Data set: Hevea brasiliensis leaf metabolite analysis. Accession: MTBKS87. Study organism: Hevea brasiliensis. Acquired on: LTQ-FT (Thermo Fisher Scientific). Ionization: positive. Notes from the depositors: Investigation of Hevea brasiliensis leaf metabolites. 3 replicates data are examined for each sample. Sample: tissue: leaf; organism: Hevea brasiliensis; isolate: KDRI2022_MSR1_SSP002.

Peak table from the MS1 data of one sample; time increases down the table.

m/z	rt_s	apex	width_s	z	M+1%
609.274	83	4.2e3	19	-	-
609.274	150	5.7e3	37	-	-
810.420	183	6.6e3	59	-	-
609.274	256	5.2e3	27	-	-
304.645	302	2.3e4	12	-	-
608.270	302	9.4e3	18	-	-
311.995	306	1.3e4	8	-	-
304.640	306	8.3e3	14	2	51
304.634	306	5.7e3	22	2	55
307.998	308	1.0e4	22	-	-
562.838	308	6.7e3	13	-	-
547.936	310	1.0e4	13	3	122
1118.723	310	7.8e3	16	-	-
377.041	310	7.8e3	6	-	-
311.995	311	1.1e4	15	-	-
304.641	311	7.3e3	15	2	58
553.595	313	4.4e3	16	-	-
631.264	315	5.6e3	12	-	-
271.183	315	4.9e3	15	-	-
821.908	315	4.4e3	10	2	80
491.336	315	4.0e3	8	-	-
1123.595	316	4.9e3	13	1	55
311.001	316	4.5e3	25	-	-
380.023	316	4.2e3	16	-	-
811.921	318	4.8e3	15	-	-
377.171	318	3.8e3	8	-	-
271.188	319	2.2e4	11	1	15
249.206	319	1.2e4	16	-	-
376.029	319	1.2e4	26	-	-
293.218	319	8.2e3	6	-	-
821.407	319	7.3e3	12	1	48
380.032	321	1.7e4	13	1	20
235.179	321	1.6e4	26	1	13
378.026	321	1.1e4	21	-	-
249.202	321	6.0e3	11	-	-
266.233	321	5.9e3	10	-	-
249.204	321	4.8e3	16	-	-
235.177	323	1.5e4	23	1	14
607.265	323	1.5e4	32	-	-
376.035	323	1.1e4	26	-	-
1139.615	326	7.6e3	15	1	80
484.689	327	2.4e4	7	-	-
310.810	327	2.4e4	7	-	-
380.763	327	1.2e4	10	-	-
245.115	327	6.9e3	10	-	-
287.156	329	1.8e4	15	-	-
386.721	329	1.6e4	7	-	-
516.689	329	1.5e4	7	-	-
298.802	329	1.5e4	7	-	-
273.136	329	1.5e4	10	-	-
287.160	329	1.3e4	18	-	-
212.839	329	1.1e4	8	-	-
212.841	329	8.4e3	8	-	-
348.763	329	8.1e3	7	-	-
432.715	329	8.0e3	7	-	-
806.531	331	2.5e4	7	-	-
724.566	331	2.4e4	7	-	-
640.604	331	2.2e4	8	-	-
235.181	331	2.2e4	6	-	-
296.798	331	1.8e4	10	-	-
1141.659	331	1.7e4	16	-	-
812.486	331	1.4e4	7	-	-
296.801	331	1.3e4	8	-	-
638.579	331	5.3e3	7	-	-
890.492	332	2.4e4	5	-	-
808.527	332	2.1e4	8	-	-
376.806	332	1.8e4	5	-	-
464.712	332	1.5e4	8	-	-
380.755	332	1.3e4	10	-	-
800.530	332	9.8e3	8	-	-
569.826	332	7.5e3	11	2	72
287.165	332	5.5e3	13	-	-
289.160	332	5.0e3	13	-	-
886.533	334	2.5e4	6	-	-
1054.456	334	2.3e4	10	-	-
1138.418	334	1.7e4	6	-	-
273.137	334	1.6e4	15	-	-
647.208	334	3.6e3	13	-	-
546.728	336	2.6e4	6	-	-
647.237	336	2.2e4	11	-	-
794.574	336	2.1e4	6	-	-
882.575	336	2.0e4	6	-	-
712.641	336	1.9e4	8	-	-
292.840	336	1.8e4	8	-	-
544.722	336	1.5e4	8	-	-
458.766	336	1.5e4	8	-	-
878.527	336	1.4e4	6	-	-
628.664	336	1.1e4	6	-	-
206.887	336	9.0e3	9	-	-
714.651	337	2.2e4	6	-	-
458.756	337	2.2e4	8	-	-
544.710	337	1.8e4	6	-	-
796.572	337	1.6e4	6	-	-
374.814	337	1.6e4	8	-	-
922.557	337	1.5e4	6	-	-
460.754	337	1.4e4	8	-	-
292.843	337	1.3e4	8	-	-
796.600	337	1.2e4	6	-	-
539.582	340	1.3e4	13	-	-
539.614	340	1.2e4	15	-	-
269.803	340	1.0e4	14	-	-
380.032	347	2.3e4	12	-	-
235.177	347	1.9e4	8	-	-
379.038	347	1.1e4	14	-	-
376.043	347	5.4e3	28	-	-
607.266	349	1.4e4	9	-	-
464.939	349	1.0e4	6	-	-
441.101	349	7.9e3	6	-	-
266.158	350	2.4e4	9	-	-
309.991	350	6.8e3	13	-	-
497.058	350	6.8e3	23	-	-
595.035	350	5.8e3	8	-	-
476.161	352	2.6e4	8	-	-
235.178	352	2.1e4	19	-	-
377.042	352	1.8e4	10	-	-
311.995	352	1.1e4	8	-	-
307.998	352	9.5e3	17	-	-
377.032	352	4.9e3	10	-	-
359.768	352	4.7e3	11	-	-
489.193	357	1.4e4	11	-	-
609.059	357	7.0e3	8	-	-
606.188	364	2.3e4	9	-	-
666.209	364	2.1e4	9	-	-
652.202	364	9.6e3	25	-	-
652.219	364	9.3e3	11	-	-
504.156	364	7.5e3	11	-	-
328.124	366	2.6e4	9	-	-
258.110	366	2.2e4	9	-	-
380.107	366	1.6e4	7	-	-
506.172	366	1.6e4	11	-	-
290.075	366	8.4e3	7	-	-
258.108	366	7.8e3	9	-	-
470.139	369	2.3e4	9	2	31
343.123	369	1.7e4	17	-	-
492.192	369	1.0e4	13	-	-
439.130	369	9.6e3	11	-	-
609.294	369	7.6e3	38	-	-
358.134	369	6.4e3	11	-	-
361.134	369	5.2e3	10	-	-
609.119	369	4.4e3	12	-	-
462.182	371	1.4e4	10	-	-
383.116	371	1.3e4	8	-	-
304.641	371	8.5e3	31	-	-
380.098	371	5.7e3	8	-	-
290.076	373	2.3e4	12	-	-
342.139	373	1.7e4	8	-	-
371.102	373	1.2e4	12	-	-
332.154	373	8.8e3	8	-	-
383.107	373	3.8e3	10	-	-
203.053	375	2.3e4	10	-	-
810.902	375	1.5e4	23	2	68
244.079	375	1.2e4	14	-	-
203.051	375	8.1e3	12	-	-
337.108	375	5.8e3	10	-	-
244.075	375	4.9e3	10	-	-
244.078	375	4.0e3	17	-	-
366.108	377	1.6e4	14	-	-
679.227	377	1.2e4	8	-	-
374.166	377	1.2e4	8	-	-
810.373	377	1.2e4	27	1	42
674.272	377	8.8e3	8	-	-
203.050	377	8.4e3	12	-	-
263.579	379	2.2e4	7	-	-
1123.679	379	2.1e4	9	-	-
261.103	379	1.6e4	6	-	-
249.206	379	1.4e4	23	-	-
1031.259	379	1.3e4	6	-	-
1031.300	379	1.3e4	7	-	-
261.097	379	1.2e4	8	-	-
204.087	379	1.1e4	14	-	-
304.642	379	8.1e3	12	2	45
380.028	379	6.1e3	11	-	-
304.634	379	5.5e3	23	-	-
1211.392	381	2.6e4	7	-	-
785.241	381	1.9e4	7	-	-
377.042	381	1.9e4	33	-	-
864.271	381	1.7e4	9	-	-
869.258	381	1.7e4	11	-	-
869.226	381	1.6e4	9	-	-
261.101	381	1.2e4	15	-	-
271.188	381	1.0e4	7	-	-
381.070	382	1.5e4	17	-	-
351.125	382	1.5e4	5	-	-
381.076	382	1.3e4	26	-	-
847.294	382	9.8e3	16	-	-
505.170	382	5.2e3	11	-	-
523.187	384	2.1e4	13	-	-
1046.390	384	1.9e4	16	-	-
476.196	384	1.4e4	6	-	-
446.187	384	1.2e4	8	-	-
343.116	384	1.0e4	16	-	-
311.995	384	9.4e3	11	-	-
522.173	384	7.1e3	20	-	-
689.180	384	6.8e3	9	-	-
351.138	384	6.7e3	18	-	-
1193.382	384	6.5e3	11	-	-
505.160	384	4.9e3	23	-	-
204.084	384	4.4e3	14	-	-
671.201	385	2.2e4	9	-	-
846.310	385	2.1e4	9	-	-
